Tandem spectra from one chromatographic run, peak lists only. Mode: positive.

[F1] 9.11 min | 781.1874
medium (8-33%): [223.068 225.065 301.061 355.071 343.016 511.160 97.101 299.056 446.185 285.009 142.938 150.042]
strong (above 33% of base peak): [781.184 357.067]

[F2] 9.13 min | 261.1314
weak (below 8%): [217.170 259.154 231.144 189.100 212.879 168.082 229.018 213.128 120.054]
medium (8-33%): [133.078 134.112 135.111 214.080]
strong (above 33% of base peak): [261.129]

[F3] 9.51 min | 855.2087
medium (8-33%): [299.066 223.063 359.024 356.073 267.002 225.060 300.063 343.025 372.108 342.025 361.022 357.074]
strong (above 33% of base peak): [855.211 355.070]

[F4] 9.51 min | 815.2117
medium (8-33%): [190.901 357.069 241.089 147.065 167.053]
strong (above 33% of base peak): [355.068 281.050 239.095 299.067 300.062 356.074 400.987 359.020 283.038]

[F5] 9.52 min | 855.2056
weak (below 8%): [225.042 333.001]
medium (8-33%): [355.068 356.072 357.063 281.054 223.064 358.066 299.064 300.055 363.023 361.032 285.007]
strong (above 33% of base peak): [855.204]

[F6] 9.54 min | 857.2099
medium (8-33%): [181.945 300.062 284.819 223.063 278.030 190.879 853.271 375.108 593.101 288.004 521.375 533.320]
strong (above 33% of base peak): [857.206 855.210]

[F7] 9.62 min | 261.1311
weak (below 8%): [221.089 201.086 215.092 175.050 202.875 134.973]
medium (8-33%): [135.031 259.123 235.059 220.877]
strong (above 33% of base peak): [261.130]

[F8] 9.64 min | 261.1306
weak (below 8%): [201.130 185.046 215.097 181.097]
medium (8-33%): [184.102 95.086 109.102 123.096 161.118 212.881 117.056 203.050 159.852]
strong (above 33% of base peak): [261.131]

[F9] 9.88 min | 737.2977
medium (8-33%): [570.385 457.259 735.467 571.394 735.554 445.029 381.258 455.042 549.011 567.229 693.474 190.970 544.878]
strong (above 33% of base peak): [569.378]

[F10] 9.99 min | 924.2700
medium (8-33%): [356.073 429.096 299.064 357.068 373.087 341.019 359.027 285.009 372.115 360.030 281.053 445.116]
strong (above 33% of base peak): [355.071 371.106]

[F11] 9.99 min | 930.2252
medium (8-33%): [301.061 343.026 358.069 283.060 505.120]
strong (above 33% of base peak): [930.228 355.073 357.071 356.075 360.027 359.025 285.005 359.069 371.106]

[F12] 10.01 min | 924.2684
medium (8-33%): [429.090 359.030 371.101 372.093 297.089 341.012 285.006 223.063 240.098 361.030 282.054 357.069]
strong (above 33% of base peak): [355.068 356.070]

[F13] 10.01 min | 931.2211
medium (8-33%): [362.025 357.061 374.095 329.032 397.195 170.018 355.074 148.060 788.944 225.091 239.093 829.789]
strong (above 33% of base peak): [929.219 931.212]

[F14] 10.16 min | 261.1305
weak (below 8%): [229.890]
medium (8-33%): [232.868 210.879 116.975 230.871 186.887 184.097 238.876 244.118]
strong (above 33% of base peak): [261.130]

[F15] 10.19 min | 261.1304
strong (above 33% of base peak): [212.881 233.902 190.896 192.880 230.882 245.158]

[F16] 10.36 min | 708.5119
weak (below 8%): [675.448 640.301]
medium (8-33%): [496.275 608.396 664.461 176.064 607.451 339.101]
strong (above 33% of base peak): [495.267 551.333 607.390 663.458 439.203 552.327]

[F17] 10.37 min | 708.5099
medium (8-33%): [664.447 552.343 665.454 553.339 708.503 439.206 173.094 199.153 483.444]
strong (above 33% of base peak): [495.267 551.329 607.388 608.385 663.449]

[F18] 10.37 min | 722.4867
weak (below 8%): [440.195 686.432 674.844 318.997 545.353 553.336 354.984]
medium (8-33%): [495.266 551.332 608.385 496.268 607.393 663.461]
strong (above 33% of base peak): [685.435]

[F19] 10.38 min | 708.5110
medium (8-33%): [552.327 439.196 496.265 664.463 665.451 497.267 705.439 609.403 495.197 164.915]
strong (above 33% of base peak): [551.327 663.450 607.390 495.271]

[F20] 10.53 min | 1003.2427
medium (8-33%): [438.787 300.052 418.050 726.160 340.980 560.529 561.076 356.070]
strong (above 33% of base peak): [355.073 372.107 429.085 109.036 658.885 281.067]

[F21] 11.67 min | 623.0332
medium (8-33%): [168.006 291.919 555.970 311.002 418.986 307.961 354.943 557.992 266.960 619.395]
strong (above 33% of base peak): [623.033 540.006 475.996 621.377]

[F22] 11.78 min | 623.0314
medium (8-33%): [457.982 393.968 541.015 621.411 226.947 619.459 184.973 324.151]
strong (above 33% of base peak): [623.039 539.999 477.987 216.925 475.996 558.014]

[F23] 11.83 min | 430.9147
medium (8-33%): [119.002 296.093 213.009 151.969 140.974 315.121 367.034 361.020 156.947 115.964 254.081 228.951 344.214]
strong (above 33% of base peak): [158.963]

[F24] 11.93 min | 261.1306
weak (below 8%): [186.121 192.875 215.907]
medium (8-33%): [133.105 185.044]
strong (above 33% of base peak): [261.129]

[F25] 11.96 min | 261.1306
weak (below 8%): [216.066 256.888 247.156]
strong (above 33% of base peak): [261.131]

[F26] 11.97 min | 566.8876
medium (8-33%): [158.966 282.279 268.950 359.990 156.985 450.978 170.033 129.990 360.938 254.976 302.142 360.977 299.302]
strong (above 33% of base peak): [226.952]

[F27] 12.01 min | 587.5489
medium (8-33%): [247.018 255.058 276.142 132.988 274.114 232.978 216.927 158.966 314.946 251.001 544.363 170.029 272.022]
strong (above 33% of base peak): [587.546]

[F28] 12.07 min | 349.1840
weak (below 8%): [347.179]
medium (8-33%): [96.079 266.063 137.060 331.160]
strong (above 33% of base peak): [349.181]

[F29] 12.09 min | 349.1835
weak (below 8%): [334.028 256.200 279.154 270.202]
medium (8-33%): [307.213 281.120 347.137 171.063 283.012]
strong (above 33% of base peak): [349.183]

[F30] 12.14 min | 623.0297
medium (8-33%): [393.975 351.961 477.997 413.983 621.425 455.982 475.989 311.949 269.946 226.990 415.980]
strong (above 33% of base peak): [623.029 540.008 558.018]

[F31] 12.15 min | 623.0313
medium (8-33%): [477.999 393.966 415.976 541.005 475.997 289.945 274.932 333.940 173.075 621.438 269.938]
strong (above 33% of base peak): [623.035 540.004 558.015]

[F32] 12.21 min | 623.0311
medium (8-33%): [477.984 226.952 158.964 393.977 475.996 415.970 216.924 289.940 541.017 271.932 351.958]
strong (above 33% of base peak): [623.033 540.008 558.018]

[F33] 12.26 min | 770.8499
weak (below 8%): [498.897 227.959 270.983 175.912 629.847 499.766 622.028 438.967 498.233 355.846]
medium (8-33%): [362.925 430.916 158.964]
strong (above 33% of base peak): [226.951]

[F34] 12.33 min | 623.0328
weak (below 8%): [329.960 289.944 351.960]
medium (8-33%): [475.993 393.970 558.020 455.986 413.975 415.970 331.954 541.007]
strong (above 33% of base peak): [623.033 540.003 477.988]

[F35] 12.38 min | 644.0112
medium (8-33%): [286.780 508.899 294.807 527.649 229.894 343.005 584.276 278.916 361.778 403.931 296.168 433.158 439.942]
strong (above 33% of base peak): [644.006]

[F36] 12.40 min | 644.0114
medium (8-33%): [314.670 420.221 198.119 377.160 170.936 248.863 284.883 198.993 307.843 221.040 289.004 639.697 333.807]
strong (above 33% of base peak): [644.004]

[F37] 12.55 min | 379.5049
medium (8-33%): [338.046 295.351 156.891 306.862 288.348 277.965 355.948 154.962 278.836 317.051 168.973 110.079 262.010]
strong (above 33% of base peak): [115.959]

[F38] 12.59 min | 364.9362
medium (8-33%): [208.879 226.894 190.867 201.862 252.890 218.870 156.885 273.876 197.881 281.893 186.930 244.289]
strong (above 33% of base peak): [246.859 202.871]

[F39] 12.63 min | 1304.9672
weak (below 8%): [704.986 247.880 287.938]
medium (8-33%): [685.954 683.951 702.977 629.640 713.963 767.032 278.899 648.129]
strong (above 33% of base peak): [701.960 711.953 703.968]

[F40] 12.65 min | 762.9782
medium (8-33%): [678.960 723.524 236.837 597.143 622.075 254.936 583.026]
strong (above 33% of base peak): [677.954 721.954 695.973 540.002 739.963 602.035 722.957]

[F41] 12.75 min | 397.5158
medium (8-33%): [353.957 328.979 247.943 371.974 222.959 302.814 316.975 248.987 286.970]
strong (above 33% of base peak): [115.958 133.971 393.971 308.976 113.961]

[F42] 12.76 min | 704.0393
medium (8-33%): [602.028 645.017 528.340 532.738 644.847 622.024 302.817 567.708 344.867 133.057 232.929 302.052 451.954]
strong (above 33% of base peak): [644.017]

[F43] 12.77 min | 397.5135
medium (8-33%): [287.964 286.974 113.964 185.021 149.982 277.965 167.007 337.997 131.932 336.968]
strong (above 33% of base peak): [115.960 133.971 307.976 295.977]

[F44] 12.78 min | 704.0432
weak (below 8%): [540.002 677.793 535.763 216.942 659.975 566.375 355.111 302.817]
medium (8-33%): [602.026 645.014 525.665 622.029 519.010]
strong (above 33% of base peak): [644.014]

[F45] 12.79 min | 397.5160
medium (8-33%): [271.933 247.935 286.979 373.957 393.980 254.931 311.945 113.965 256.962 317.994 355.957]
strong (above 33% of base peak): [115.960 133.969 313.942]

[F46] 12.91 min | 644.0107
medium (8-33%): [527.354 452.366 468.797 498.180 249.946 382.900 550.992 603.024 415.971 496.949 476.723 195.880]
strong (above 33% of base peak): [644.009 602.018]

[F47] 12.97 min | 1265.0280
weak (below 8%): [618.998 1014.354 584.694 665.900 1187.364 582.659 917.891 935.368 578.675]
medium (8-33%): [645.020 617.607 622.030 648.498]
strong (above 33% of base peak): [644.017]

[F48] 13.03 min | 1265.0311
weak (below 8%): [680.540 226.885 622.024 1092.371 962.359 112.055 829.929 902.749]
medium (8-33%): [454.828 563.837 645.019 520.682 643.956]
strong (above 33% of base peak): [644.014]

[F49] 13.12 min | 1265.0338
weak (below 8%): [300.030 428.854 814.022 605.683 953.887]
medium (8-33%): [645.011 646.046 645.996 644.517 620.736 226.915 776.941 1121.429]
strong (above 33% of base peak): [644.013]

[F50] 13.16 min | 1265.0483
weak (below 8%): [646.015 643.922 294.965 551.182 1205.551 623.055 579.791 930.338 1154.517]
medium (8-33%): [645.017 806.650 622.033 799.350]
strong (above 33% of base peak): [644.006]

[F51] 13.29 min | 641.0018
medium (8-33%): [540.001 489.181 582.002 537.982]
strong (above 33% of base peak): [602.021 425.892 328.995 436.803 441.932 603.019 455.998 538.084 556.731 467.818]

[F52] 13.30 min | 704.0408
weak (below 8%): [541.809 457.996 582.035]
medium (8-33%): [602.019 645.011 622.047 326.851 299.068 535.955 213.870 470.008 617.976 214.925]
strong (above 33% of base peak): [644.020]

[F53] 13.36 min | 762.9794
medium (8-33%): [695.987 540.006 602.029 719.959 496.960 706.015 739.954 478.001 630.930 445.934 623.685]
strong (above 33% of base peak): [677.963 721.959 140.072]

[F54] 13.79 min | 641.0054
medium (8-33%): [622.030 482.817 467.739 455.993 476.650 492.370 603.049 556.184 477.980 540.023 419.890]
strong (above 33% of base peak): [602.028 640.996 538.032]

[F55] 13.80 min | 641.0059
medium (8-33%): [582.025 542.030 433.981 464.799 326.970 333.008 447.048 397.790 595.075 603.017 477.944 606.323 489.898]
strong (above 33% of base peak): [602.023]

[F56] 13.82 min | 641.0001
medium (8-33%): [604.036 518.024 640.996 386.811 550.719 474.871 331.979 521.431 603.032 286.944 470.743 497.995]
strong (above 33% of base peak): [602.020 300.985]

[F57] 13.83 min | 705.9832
medium (8-33%): [603.034 645.015 691.023 685.976 424.806 540.011 267.930 540.677 622.105 492.866 359.251]
strong (above 33% of base peak): [644.009 602.018 705.974]

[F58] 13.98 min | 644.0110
weak (below 8%): [618.052]
medium (8-33%): [602.018 459.288 639.966 603.030 598.973 163.008 605.039 516.863 638.995 604.093 556.728 566.928]
strong (above 33% of base peak): [644.017]

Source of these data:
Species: Vibrio mediterranei and Vibrio coralliilyticus
Mass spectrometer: maXis
Treatment: coculture
Setting: 28 °C
Method: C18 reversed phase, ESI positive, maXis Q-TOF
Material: bacterial culture
Study: Metabolomes from O. patagonica - V. mediterranei - V. coralliilyticus co-cultures
